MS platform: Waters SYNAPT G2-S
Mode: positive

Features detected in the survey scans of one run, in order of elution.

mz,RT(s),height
104.008,825,2.4e2
199.179,825,2.3e2
604.321,826,2.2e2
437.470,827,2.7e2
131.929,827,2.9e2
137.987,828,4.2e2
235.168,828,2.6e2
621.323,828,2.9e2
200.199,828,2.2e2
595.310,828,3.1e2
115.957,829,3.8e2
135.925,829,2.2e2
437.467,829,2.6e2
133.929,830,3.6e2
104.008,831,2.9e2
103.955,831,2.3e2
358.197,832,2.6e2
411.011,832,2.4e2
113.963,834,3.9e2
621.326,834,3.1e2
604.321,834,2.2e2
293.209,834,2.2e2
595.307,835,2.6e2
143.957,835,2.3e2
171.147,836,2.9e2
131.929,836,3.4e2
597.323,836,2.2e2
319.949,836,2.6e2
115.959,837,2.7e2
126.971,837,2.5e2
137.987,837,3.6e2
158.096,837,2.3e2
437.470,837,2.6e2
95.084,838,2.3e2
369.343,838,4.2e2
99.512,838,2.6e2
125.095,838,3.6e2
304.297,838,2.7e2
292.080,838,2.2e2
125.985,839,3.7e2
113.963,839,3.2e2
621.324,839,3.6e2
603.307,840,2.6e2
178.166,840,3.3e2
237.182,840,3.0e2
430.887,840,2.2e2
141.957,840,2.2e2
645.326,841,2.1e2
105.033,841,2.7e2
541.261,841,2.2e2
310.089,842,3.6e2
121.100,842,2.7e2
595.311,842,2.2e2
437.471,842,3.9e2
237.184,842,2.5e2
136.061,842,2.3e2
304.296,842,2.5e2
115.957,842,2.5e2
124.086,842,2.3e2
194.115,843,2.2e2
135.925,843,2.1e2
597.326,843,2.4e2
411.015,844,2.8e2
141.982,844,3.0e2
603.302,844,2.6e2
137.986,844,3.9e2
133.928,844,3.5e2
200.199,845,2.3e2
97.968,845,3.9e2
124.086,847,2.4e2
314.280,847,4.6e2
141.983,848,2.8e2
133.929,848,2.6e2
341.089,849,2.2e2
392.102,849,2.3e2
171.148,850,3.3e2
304.298,850,2.6e2
104.009,850,2.4e2
103.954,851,2.2e2
293.208,851,2.4e2
541.262,851,2.3e2
621.326,851,3.2e2
604.316,853,2.4e2
332.329,854,2.5e2
143.958,854,2.5e2
149.059,854,2.2e2
141.982,855,2.9e2
621.321,856,2.8e2
332.330,856,3.2e2
100.956,857,2.9e2
248.017,857,2.7e2
627.315,857,2.4e2
141.958,857,2.1e2
137.986,857,3.3e2
133.928,857,3.2e2
541.268,858,2.4e2
100.956,858,2.9e2
139.987,860,4.3e2
125.985,860,3.9e2
171.147,860,3.9e2
258.278,860,2.2e2
141.982,861,2.5e2
341.090,861,2.2e2
437.470,861,2.6e2
304.296,861,2.6e2
597.328,861,2.4e2
603.318,863,4.5e2
437.473,863,3.1e2
135.925,863,2.4e2
124.086,863,2.2e2
179.062,863,2.1e2
194.115,863,2.4e2
319.952,864,2.2e2
133.928,864,2.9e2
621.316,865,2.5e2
143.958,865,2.2e2
113.963,866,4.4e2
304.295,866,2.1e2
332.326,866,2.6e2
621.326,866,3.1e2
603.310,866,2.6e2
171.147,867,2.9e2
124.086,867,2.4e2
137.986,867,3.6e2
597.325,868,4.6e2
133.928,868,2.4e2
541.267,869,2.7e2
437.471,869,4.4e2
141.982,869,3.5e2
115.956,870,3.4e2
603.316,870,3.8e2
136.061,871,2.2e2
411.015,873,3.7e2
621.326,873,3.3e2
173.130,873,2.3e2
133.929,874,2.9e2
135.925,874,2.8e2
247.204,874,2.5e2
104.008,874,2.9e2
595.309,874,2.6e2
287.195,874,2.3e2
97.968,874,3.1e2
100.956,875,2.8e2
171.149,875,2.4e2
171.147,876,3.0e2
437.476,877,2.2e2
270.019,878,2.3e2
113.964,878,3.1e2
171.148,878,3.0e2
179.062,878,2.4e2
141.957,878,2.4e2
598.324,878,2.3e2
298.342,879,3.2e2
328.078,879,4.5e2
541.261,880,2.6e2
270.021,880,2.6e2
344.028,880,2.5e2
99.512,880,2.4e2
275.108,881,2.4e2
328.075,881,3.3e2
115.959,882,3.6e2
115.956,882,2.9e2
818.345,882,4.2e2
819.345,882,4.1e2
279.177,882,2.3e2
598.326,882,2.2e2
194.116,883,2.4e2
297.184,883,3.7e2
137.986,883,3.2e2
437.472,884,2.5e2
141.958,884,2.8e2
819.350,885,3.9e2
597.313,885,2.3e2
541.265,886,3.8e2
411.015,886,3.3e2
818.336,887,2.1e2
328.079,887,2.4e2
531.403,887,2.5e2
621.329,887,2.3e2
307.221,888,2.2e2
171.148,888,3.5e2
194.114,888,2.3e2
239.087,888,2.2e2
126.970,888,2.1e2
603.313,889,3.2e2
135.925,889,2.2e2
124.086,889,2.8e2
621.329,889,3.3e2
115.957,890,4.0e2
437.471,890,2.3e2
141.982,890,3.4e2
100.956,890,3.0e2
411.019,890,2.4e2
232.023,891,4.6e2
136.061,891,2.2e2
113.963,891,4.4e2
331.308,891,3.1e2
97.968,892,2.9e2
437.470,893,3.1e2
603.318,894,3.8e2
